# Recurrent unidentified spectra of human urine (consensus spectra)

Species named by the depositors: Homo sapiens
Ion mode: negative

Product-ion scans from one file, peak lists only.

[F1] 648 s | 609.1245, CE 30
m/z | rel_int
--- | ---
59.012 | 6
85.028 | 5
100.039 | 17
101.023 | 14
113.023 | 7
119.033 | 7
150.055 | 26
157.013 | 19
230.012 | 15
282.028 | 81
283.031 | 5
300.037 | 12
308.077 | 66
309.080 | 7
331.989 | 5
370.044 | 9
378.103 | 7
396.060 | 6
414.070 | 9
458.060 | 100
459.063 | 11
529.167 | 10

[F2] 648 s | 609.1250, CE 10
m/z | rel_int
--- | ---
230.012 | 1
458.061 | 6
529.167 | 2
541.927 | 2
609.124 | 100

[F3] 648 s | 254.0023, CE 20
m/z | rel_int
--- | ---
150.056 | 19
179.958 | 4
182.958 | 3
194.046 | 100
196.051 | 4
216.028 | 35
236.002 | 3
237.975 | 4

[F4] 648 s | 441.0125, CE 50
m/z | rel_int
--- | ---
71.013 | 12
85.028 | 13
96.959 | 9
99.924 | 9
100.932 | 25
114.947 | 8
116.927 | 100
117.927 | 9
126.948 | 20
142.943 | 16
146.960 | 9
150.055 | 12
154.943 | 10
158.937 | 11
202.979 | 8
205.049 | 8
218.974 | 11
219.981 | 8
220.990 | 45
236.984 | 16
263.000 | 27
278.995 | 8

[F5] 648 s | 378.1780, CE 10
m/z | rel_int
--- | ---
348.167 | 5
360.167 | 4
378.177 | 100

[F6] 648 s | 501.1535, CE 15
m/z | rel_int
--- | ---
100.004 | 4
249.966 | 3
250.072 | 100
250.963 | 2

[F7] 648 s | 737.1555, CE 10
m/z | rel_int
--- | ---
357.082 | 11
379.064 | 100
380.067 | 8
555.095 | 4
737.154 | 73

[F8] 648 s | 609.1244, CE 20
m/z | rel_int
--- | ---
208.060 | 4
230.012 | 6
282.027 | 14
308.077 | 20
458.060 | 100
459.063 | 10
529.167 | 31
530.170 | 6
609.123 | 39

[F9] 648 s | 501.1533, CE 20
m/z | rel_int
--- | ---
100.004 | 14
149.061 | 4
206.082 | 3
249.966 | 4
250.072 | 100
250.964 | 4

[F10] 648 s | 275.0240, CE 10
m/z | rel_int
--- | ---
195.066 | 9
275.023 | 100

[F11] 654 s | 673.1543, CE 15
m/z | rel_int
--- | ---
113.024 | 5
175.025 | 11
193.035 | 54
336.073 | 100

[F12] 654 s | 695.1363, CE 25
m/z | rel_int
--- | ---
193.035 | 3
358.055 | 100

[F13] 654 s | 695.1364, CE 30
m/z | rel_int
--- | ---
113.024 | 2
154.996 | 11
160.040 | 3
193.036 | 4
215.017 | 5
358.055 | 100

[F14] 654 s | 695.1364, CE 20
m/z | rel_int
--- | ---
358.055 | 100

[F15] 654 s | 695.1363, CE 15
m/z | rel_int
--- | ---
358.055 | 100
695.135 | 2

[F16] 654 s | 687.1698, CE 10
m/z | rel_int
--- | ---
175.025 | 5
350.088 | 100

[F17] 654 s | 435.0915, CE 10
m/z | rel_int
--- | ---
175.024 | 2
367.103 | 100
368.107 | 7
435.091 | 99

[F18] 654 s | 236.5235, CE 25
m/z | rel_int
--- | ---
79.957 | 100
101.941 | 3
121.029 | 3
145.931 | 3
164.072 | 3
178.051 | 2
189.033 | 75
193.051 | 2
193.086 | 3
194.082 | 3
197.046 | 9
199.007 | 4
219.064 | 2
229.018 | 2

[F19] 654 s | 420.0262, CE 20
m/z | rel_int
--- | ---
85.029 | 2
113.024 | 16
114.028 | 3
118.966 | 5
142.966 | 40
172.977 | 20
175.025 | 7
176.028 | 2
186.956 | 3
202.988 | 11
214.988 | 38
216.967 | 100
232.998 | 7
242.997 | 3
243.124 | 4
244.000 | 4
276.988 | 5
420.027 | 2

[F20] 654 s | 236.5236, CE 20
m/z | rel_int
--- | ---
79.957 | 100
101.941 | 6
145.931 | 8
164.071 | 2
178.051 | 3
189.033 | 49
192.066 | 2
193.051 | 3
193.087 | 3
197.046 | 15
199.007 | 3

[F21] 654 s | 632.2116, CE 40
m/z | rel_int
--- | ---
59.014 | 2
94.030 | 22
113.024 | 5
124.040 | 11
154.996 | 2
193.035 | 7
253.120 | 54
295.130 | 100
333.077 | 3

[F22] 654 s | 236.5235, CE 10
m/z | rel_int
--- | ---
79.957 | 75
101.941 | 23
145.931 | 100
178.051 | 10
189.033 | 8
192.066 | 6
193.050 | 7
193.087 | 13
197.046 | 17

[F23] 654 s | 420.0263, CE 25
m/z | rel_int
--- | ---
85.029 | 3
113.024 | 16
114.028 | 4
118.966 | 4
142.966 | 60
172.977 | 29
175.025 | 4
186.956 | 3
202.988 | 5
214.988 | 23
216.967 | 100
242.997 | 2
243.124 | 5
244.000 | 3

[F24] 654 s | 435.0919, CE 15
m/z | rel_int
--- | ---
113.024 | 7
175.025 | 5
193.035 | 2
274.950 | 7
292.960 | 3
304.914 | 3
350.088 | 4
367.103 | 100
435.092 | 14

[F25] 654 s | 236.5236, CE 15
m/z | rel_int
--- | ---
79.957 | 100
101.941 | 4
145.931 | 13
178.051 | 7
189.033 | 22
192.066 | 5
193.051 | 3
193.087 | 4
197.046 | 18
219.064 | 2

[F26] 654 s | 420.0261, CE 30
m/z | rel_int
--- | ---
59.014 | 2
71.014 | 3
72.993 | 4
85.029 | 5
95.014 | 2
113.024 | 18
114.028 | 4
118.966 | 8
142.966 | 76
144.982 | 2
158.961 | 5
170.961 | 5
172.977 | 40
175.025 | 2
186.956 | 2
196.977 | 3
214.988 | 11
216.967 | 100
243.124 | 4
244.001 | 3
244.128 | 2
247.965 | 2

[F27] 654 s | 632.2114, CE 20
m/z | rel_int
--- | ---
193.035 | 5
295.130 | 100

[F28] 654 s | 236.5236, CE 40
m/z | rel_int
--- | ---
79.957 | 100
80.965 | 2
101.941 | 3
107.050 | 2
121.029 | 27
135.045 | 7
149.054 | 7
165.053 | 2
189.033 | 13
199.007 | 10
214.018 | 2

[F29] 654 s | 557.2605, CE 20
m/z | rel_int
--- | ---
113.023 | 1
557.260 | 100

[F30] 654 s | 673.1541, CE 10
m/z | rel_int
--- | ---
175.025 | 3
193.035 | 8
336.073 | 100

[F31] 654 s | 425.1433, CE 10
m/z | rel_int
--- | ---
100.003 | 7
144.030 | 100
145.033 | 4
425.143 | 53

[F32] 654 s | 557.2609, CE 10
m/z | rel_int
--- | ---
557.260 | 100

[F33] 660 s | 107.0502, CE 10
m/z | rel_int
--- | ---
106.943 | 1
107.025 | 1
107.050 | 100

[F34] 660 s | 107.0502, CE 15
m/z | rel_int
--- | ---
106.042 | 1
106.943 | 1
107.050 | 100

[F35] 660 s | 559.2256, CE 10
m/z | rel_int
--- | ---
391.137 | 2
559.224 | 100

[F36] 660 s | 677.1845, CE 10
m/z | rel_int
--- | ---
338.088 | 100
339.091 | 6

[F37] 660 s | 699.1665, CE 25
m/z | rel_int
--- | ---
113.023 | 12
162.055 | 3
175.024 | 6
338.088 | 22
360.070 | 100
361.073 | 6

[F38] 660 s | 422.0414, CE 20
m/z | rel_int
--- | ---
113.024 | 3
196.977 | 3
218.013 | 2
258.977 | 2
376.035 | 100
377.038 | 6
394.046 | 3
422.041 | 47

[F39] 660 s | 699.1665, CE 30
m/z | rel_int
--- | ---
85.029 | 4
95.013 | 3
113.024 | 19
162.055 | 7
175.024 | 6
338.088 | 12
360.070 | 100
361.073 | 3

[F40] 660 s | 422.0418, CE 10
m/z | rel_int
--- | ---
277.123 | 2
278.126 | 1
376.035 | 6
422.041 | 100

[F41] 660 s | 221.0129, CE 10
m/z | rel_int
--- | ---
79.957 | 8
80.965 | 1
94.030 | 3
195.010 | 1
205.989 | 1
221.013 | 100

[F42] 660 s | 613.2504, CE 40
m/z | rel_int
--- | ---
78.959 | 2
94.030 | 23
113.024 | 3
124.040 | 15
253.120 | 63
278.915 | 2
295.130 | 100

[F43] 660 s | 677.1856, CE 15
m/z | rel_int
--- | ---
113.024 | 2
175.025 | 2
338.088 | 100

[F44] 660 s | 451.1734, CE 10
m/z | rel_int
--- | ---
113.024 | 1
175.025 | 2
304.914 | 1
383.006 | 3
406.008 | 1
407.183 | 1
451.172 | 100

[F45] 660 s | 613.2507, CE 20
m/z | rel_int
--- | ---
295.130 | 100
613.249 | 4

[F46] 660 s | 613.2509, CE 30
m/z | rel_int
--- | ---
253.120 | 8
295.130 | 100

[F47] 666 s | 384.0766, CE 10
m/z | rel_int
--- | ---
264.087 | 1
341.018 | 1
384.076 | 100

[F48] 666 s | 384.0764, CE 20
m/z | rel_int
--- | ---
113.024 | 1
137.024 | 1
216.981 | 12
264.087 | 1
304.119 | 2
340.021 | 1
341.018 | 1
384.076 | 100

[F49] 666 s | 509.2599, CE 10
m/z | rel_int
--- | ---
243.135 | 10
244.138 | 1
509.259 | 100

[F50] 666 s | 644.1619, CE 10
m/z | rel_int
--- | ---
360.070 | 100
644.160 | 10

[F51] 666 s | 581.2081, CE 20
m/z | rel_int
--- | ---
113.024 | 1
275.023 | 1
405.119 | 2
581.206 | 100

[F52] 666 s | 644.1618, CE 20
m/z | rel_int
--- | ---
283.083 | 5
338.089 | 2
360.070 | 100

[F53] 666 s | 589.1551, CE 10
m/z | rel_int
--- | ---
283.082 | 4
589.154 | 100

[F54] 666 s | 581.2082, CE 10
m/z | rel_int
--- | ---
581.206 | 100

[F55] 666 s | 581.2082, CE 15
m/z | rel_int
--- | ---
275.023 | 1
405.119 | 1
581.206 | 100

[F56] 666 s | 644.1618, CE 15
m/z | rel_int
--- | ---
283.083 | 3
360.070 | 100

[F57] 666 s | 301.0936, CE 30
m/z | rel_int
--- | ---
96.959 | 4
114.092 | 6
127.051 | 42
128.035 | 6
145.061 | 51
181.134 | 32
182.137 | 2
199.145 | 9
221.056 | 3
225.124 | 24
226.127 | 2
242.058 | 3
243.135 | 100
244.138 | 9
256.006 | 5
256.062 | 3

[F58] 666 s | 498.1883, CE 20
m/z | rel_int
--- | ---
71.012 | 2
75.007 | 2
85.028 | 2
99.007 | 2
113.023 | 5
129.018 | 3
251.118 | 8
277.097 | 1
293.129 | 4
347.139 | 1
409.140 | 5
453.130 | 63
454.133 | 12
498.188 | 100

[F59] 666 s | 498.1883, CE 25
m/z | rel_int
--- | ---
71.012 | 7
72.992 | 4
75.007 | 13
85.028 | 10
87.007 | 5
99.007 | 7
113.023 | 18
129.018 | 10
157.013 | 4
175.024 | 3
251.118 | 32
252.121 | 4
277.097 | 16
291.113 | 6
293.129 | 13
322.155 | 5
347.139 | 4
391.129 | 4
409.140 | 11
453.130 | 100
454.133 | 19
498.188 | 63

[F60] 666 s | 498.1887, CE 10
m/z | rel_int
--- | ---
453.130 | 3
498.188 | 100

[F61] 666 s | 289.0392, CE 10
m/z | rel_int
--- | ---
288.937 | 1
289.039 | 100
289.130 | 9
289.166 | 9

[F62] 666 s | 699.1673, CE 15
m/z | rel_int
--- | ---
338.088 | 37
360.070 | 100
699.167 | 2

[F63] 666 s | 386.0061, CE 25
m/z | rel_int
--- | ---
113.024 | 4
145.942 | 9
174.056 | 2
187.952 | 3
193.977 | 3
203.947 | 3
233.958 | 13
251.984 | 4
342.016 | 100
343.016 | 2
